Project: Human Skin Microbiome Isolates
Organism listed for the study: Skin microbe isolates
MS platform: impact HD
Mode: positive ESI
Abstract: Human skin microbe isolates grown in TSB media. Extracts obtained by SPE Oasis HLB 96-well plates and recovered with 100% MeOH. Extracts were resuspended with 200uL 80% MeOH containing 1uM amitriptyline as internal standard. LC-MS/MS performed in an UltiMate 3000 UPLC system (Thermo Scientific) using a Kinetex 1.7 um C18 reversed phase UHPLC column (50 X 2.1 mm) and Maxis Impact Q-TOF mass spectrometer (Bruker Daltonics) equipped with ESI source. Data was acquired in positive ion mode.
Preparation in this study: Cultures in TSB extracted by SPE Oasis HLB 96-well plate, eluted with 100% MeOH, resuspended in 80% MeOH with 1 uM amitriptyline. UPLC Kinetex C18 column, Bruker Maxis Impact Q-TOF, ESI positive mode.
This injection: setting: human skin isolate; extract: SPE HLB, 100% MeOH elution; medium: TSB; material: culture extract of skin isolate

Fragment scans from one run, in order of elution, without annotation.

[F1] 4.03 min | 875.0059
Peak m/z | 70.0299 | 86.0638 | 120.0536 | 129.0753 | 171.0544 | 173.1063 | 187.0868 | 223.0901 | 263.1235 | 282.1682 | 283.1681 | 299.1949 | 300.1811 | 370.1690 | 371.2584 | 399.2524 | 530.2353 | 668.3757 | 669.3829 | 781.4727 | 782.4583 | 875.0065
Int. | 26 | 68 | 57 | 40 | 23 | 25 | 44 | 31 | 34 | 100 | 23 | 23 | 97 | 46 | 25 | 40 | 43 | 70 | 24 | 29 | 25 | 52

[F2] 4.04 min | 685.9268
Peak m/z | 86.0639 | 129.0755 | 143.0930 | 234.1285 | 242.1337 | 242.1699 | 284.1295 | 302.1415 | 303.1432 | 327.2286 | 330.1376 | 331.1406 | 355.2249 | 443.2279 | 444.2306 | 511.3605 | 514.2657 | 521.3514 | 571.2874 | 582.3984 | 624.4448 | 685.9268
Int. | 51 | 39 | 8 | 22 | 15 | 19 | 9 | 53 | 12 | 10 | 100 | 17 | 16 | 28 | 8 | 12 | 9 | 8 | 9 | 14 | 8 | 49

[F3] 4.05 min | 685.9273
Peak m/z | 86.0637 | 120.0534 | 129.0758 | 143.0929 | 189.0662 | 234.1285 | 242.1342 | 242.1700 | 263.1247 | 302.1412 | 303.1431 | 327.2280 | 330.1375 | 331.1420 | 353.2179 | 355.2260 | 443.2271 | 511.3594 | 514.2670 | 571.2925 | 582.4000 | 685.9240
Int. | 71 | 9 | 51 | 14 | 9 | 23 | 16 | 19 | 15 | 68 | 14 | 14 | 100 | 21 | 15 | 21 | 38 | 14 | 12 | 11 | 17 | 41

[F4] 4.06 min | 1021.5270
Peak m/z | 86.0630 | 136.0506 | 155.0532 | 171.0540 | 184.1840 | 278.1028 | 327.2524 | 340.2490 | 360.1808 | 396.2760 | 441.3043 | 968.4884 | 969.4589 | 985.5043 | 986.4936 | 987.4820 | 988.4932 | 1003.5184 | 1004.5020 | 1005.5004 | 1006.5103 | 1021.5261
Int. | 9 | 14 | 10 | 10 | 15 | 16 | 10 | 12 | 11 | 9 | 14 | 14 | 19 | 20 | 34 | 28 | 11 | 38 | 61 | 31 | 9 | 100

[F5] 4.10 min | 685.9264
Peak m/z | 70.0298 | 86.0637 | 120.0522 | 129.0758 | 155.0565 | 169.1103 | 171.0553 | 189.0659 | 197.1095 | 211.1247 | 229.1376 | 231.1519 | 234.1279 | 263.1247 | 302.1418 | 330.1369 | 353.2203 | 354.2247 | 355.2222 | 443.2263 | 582.3965 | 685.9251
Int. | 14 | 40 | 16 | 39 | 15 | 13 | 16 | 17 | 11 | 10 | 11 | 12 | 12 | 28 | 37 | 48 | 100 | 32 | 11 | 17 | 14 | 20

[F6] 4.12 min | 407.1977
Peak m/z | 70.0303 | 84.0484 | 86.0635 | 110.0422 | 116.0409 | 120.0528 | 129.0762 | 136.0491 | 197.1085 | 211.1283 | 231.0365 | 231.1112 | 263.0659 | 281.0792 | 309.0780 | 333.1571 | 350.1234 | 351.1318 | 352.1355 | 405.2162 | 405.2518 | 407.1967
Int. | 3 | 3 | 2 | 4 | 2 | 9 | 6 | 3 | 3 | 3 | 3 | 2 | 8 | 3 | 4 | 2 | 3 | 21 | 4 | 7 | 7 | 100

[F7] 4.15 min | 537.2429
Peak m/z | 70.0299 | 120.0531 | 129.0755 | 136.0505 | 226.1374 | 263.1247 | 497.2161 | 506.2223 | 506.7248 | 513.2299 | 515.2269 | 515.7329 | 519.2339 | 519.7308 | 522.2369 | 523.2465 | 523.7468 | 528.2350 | 528.7365 | 529.2363 | 535.3233 | 537.2423
Int. | 8 | 6 | 8 | 7 | 6 | 18 | 5 | 6 | 5 | 5 | 11 | 6 | 9 | 8 | 6 | 5 | 4 | 27 | 22 | 11 | 5 | 100

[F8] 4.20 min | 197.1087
Peak m/z | 70.0298 | 72.0461 | 91.0236 | 95.0541 | 98.0289 | 98.9454 | 100.0446 | 121.0736 | 124.0841 | 127.0611 | 130.9760 | 137.0436 | 141.1128 | 148.9906 | 153.0425 | 154.0492 | 169.1107 | 180.0792 | 195.0924 | 197.1083
Int. | 28 | 13 | 6 | 4 | 51 | 8 | 14 | 5 | 40 | 4 | 7 | 4 | 13 | 4 | 19 | 100 | 28 | 8 | 10 | 40

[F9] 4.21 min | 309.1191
Peak m/z | 81.0003 | 81.0376 | 91.0232 | 93.0389 | 95.0274 | 97.0348 | 105.0426 | 107.0564 | 120.9973 | 129.0740 | 130.9787 | 133.0727 | 143.0575 | 147.0927 | 157.0783 | 163.0499 | 163.0841 | 173.1064 | 249.1304 | 275.1920 | 289.1685 | 309.1189
Int. | 9 | 8 | 6 | 7 | 6 | 9 | 12 | 7 | 6 | 5 | 7 | 6 | 5 | 7 | 6 | 13 | 5 | 5 | 5 | 8 | 5 | 100

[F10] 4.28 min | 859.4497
Peak m/z | 86.0643 | 120.0529 | 129.0759 | 188.0503 | 189.0657 | 231.0631 | 244.0781 | 248.0915 | 286.1263 | 315.1218 | 333.1809 | 359.1338 | 360.1839 | 456.1525 | 457.1321 | 474.1608 | 475.1635 | 587.2490 | 588.2518 | 700.3340 | 717.3935 | 830.4819
Int. | 14 | 21 | 32 | 18 | 18 | 27 | 33 | 19 | 17 | 18 | 72 | 18 | 22 | 27 | 17 | 100 | 25 | 44 | 15 | 35 | 14 | 13

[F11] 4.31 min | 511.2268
Peak m/z | 70.0301 | 84.0477 | 110.0413 | 115.0583 | 120.0529 | 127.0597 | 129.0746 | 136.0495 | 155.0593 | 171.0535 | 217.1146 | 226.1379 | 240.1549 | 244.1483 | 261.1091 | 263.1240 | 337.2116 | 363.1828 | 389.2064 | 407.2118 | 408.2168 | 509.2989
Int. | 26 | 13 | 14 | 12 | 26 | 10 | 25 | 26 | 11 | 11 | 18 | 14 | 8 | 11 | 8 | 13 | 15 | 11 | 11 | 100 | 38 | 9

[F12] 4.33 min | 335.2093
Peak m/z | 70.0308 | 84.0464 | 86.0649 | 93.0409 | 95.0537 | 110.0456 | 135.0512 | 155.0588 | 157.0819 | 186.1293 | 205.0251 | 235.0791 | 263.1235 | 317.1970 | 318.1968 | 333.1570 | 333.1926 | 335.2086
Int. | 2 | 2 | 4 | 2 | 5 | 5 | 3 | 3 | 3 | 3 | 3 | 2 | 2 | 7 | 2 | 11 | 7 | 100
